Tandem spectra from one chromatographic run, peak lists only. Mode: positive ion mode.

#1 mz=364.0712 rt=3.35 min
Masse 116.067 Int. 12
Masse 120.078 Int. 14
Masse 129.103 Int. 19
Masse 135.026 Int. 12
Masse 145.055 Int. 14
Masse 152.057 Int. 100
Masse 153.061 Int. 20
Masse 156.076 Int. 14
Masse 235.118 Int. 15
Masse 348.101 Int. 11

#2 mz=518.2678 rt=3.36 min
Masse 102.056 Int. 100
Masse 129.097 Int. 65
Masse 136.070 Int. 67
Masse 158.117 Int. 82
Masse 162.092 Int. 72
Masse 235.127 Int. 69
Masse 283.109 Int. 74
Masse 295.169 Int. 80
Masse 316.163 Int. 78
Masse 464.689 Int. 83

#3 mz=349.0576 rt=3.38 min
Masse 97.028 Int. 28
Masse 136.059 Int. 48
Masse 136.080 Int. 32
Masse 137.045 Int. 100
Masse 142.938 Int. 47
Masse 152.056 Int. 29
Masse 159.030 Int. 33
Masse 204.095 Int. 29
Masse 226.067 Int. 29
Masse 267.132 Int. 30

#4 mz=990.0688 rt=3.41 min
Masse 110.090 Int. 40
Masse 159.033 Int. 40
Masse 200.923 Int. 45
Masse 258.135 Int. 40
Masse 274.036 Int. 40
Masse 304.205 Int. 39
Masse 413.180 Int. 38
Masse 486.219 Int. 44
Masse 585.324 Int. 44
Masse 922.005 Int. 100

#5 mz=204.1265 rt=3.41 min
Masse 98.009 Int. 54
Masse 101.947 Int. 57
Masse 105.021 Int. 49
Masse 115.059 Int. 80
Masse 133.086 Int. 53
Masse 144.080 Int. 50
Masse 146.058 Int. 100
Masse 147.071 Int. 51
Masse 170.053 Int. 50
Masse 191.127 Int. 57

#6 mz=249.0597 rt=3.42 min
Masse 98.989 Int. 44
Masse 100.024 Int. 100
Masse 109.066 Int. 38
Masse 116.027 Int. 39
Masse 116.068 Int. 41
Masse 120.970 Int. 44
Masse 128.980 Int. 56
Masse 128.998 Int. 54
Masse 132.885 Int. 39
Masse 183.157 Int. 46

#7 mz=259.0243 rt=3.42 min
Masse 63.011 Int. 17
Masse 94.069 Int. 18
Masse 112.991 Int. 14
Masse 120.082 Int. 15
Masse 124.994 Int. 14
Masse 125.010 Int. 16
Masse 128.980 Int. 19
Masse 131.002 Int. 100
Masse 133.989 Int. 16
Masse 169.038 Int. 15

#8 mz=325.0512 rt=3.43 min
Masse 95.024 Int. 55
Masse 97.027 Int. 70
Masse 112.050 Int. 82
Masse 115.050 Int. 60
Masse 126.019 Int. 100
Masse 130.069 Int. 59
Masse 192.054 Int. 62
Masse 198.955 Int. 61
Masse 239.080 Int. 57
Masse 244.089 Int. 92

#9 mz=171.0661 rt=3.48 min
Masse 90.903 Int. 100
Masse 92.904 Int. 38
Masse 112.994 Int. 39
Masse 115.061 Int. 40
Masse 121.967 Int. 47
Masse 131.003 Int. 37
Masse 135.007 Int. 53
Masse 138.949 Int. 42
Masse 140.074 Int. 38
Masse 141.045 Int. 40

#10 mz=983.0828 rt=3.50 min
Masse 98.060 Int. 32
Masse 233.010 Int. 29
Masse 407.152 Int. 30
Masse 589.257 Int. 35
Masse 695.765 Int. 29
Masse 790.745 Int. 29
Masse 903.352 Int. 29
Masse 922.005 Int. 100
Masse 923.017 Int. 42
Masse 924.022 Int. 29

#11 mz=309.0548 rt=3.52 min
Masse 159.031 Int. 52
Masse 171.062 Int. 42
Masse 173.013 Int. 100
Masse 177.008 Int. 30
Masse 219.017 Int. 41
Masse 221.033 Int. 99
Masse 222.039 Int. 30
Masse 237.038 Int. 30
Masse 239.040 Int. 40
Masse 292.102 Int. 53

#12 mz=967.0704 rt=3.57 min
Masse 226.168 Int. 29
Masse 242.019 Int. 26
Masse 366.121 Int. 27
Masse 396.676 Int. 27
Masse 492.991 Int. 28
Masse 565.025 Int. 23
Masse 827.341 Int. 24
Masse 921.999 Int. 100
Masse 922.043 Int. 26
Masse 922.997 Int. 38

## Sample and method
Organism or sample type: Homo sapiens
MS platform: maXis
Preparation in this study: Sputum collected in liquid nitrogen dewar; extracted with ethyl acetate and methanol; 1 hour HPLC run on maXis QTOF.
Method: maXis, HPLC 1 hour
Material: sputum
Clinical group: cystic fibrosis
Study: HPLC CF Sputa Ex v St May 2014 maxis
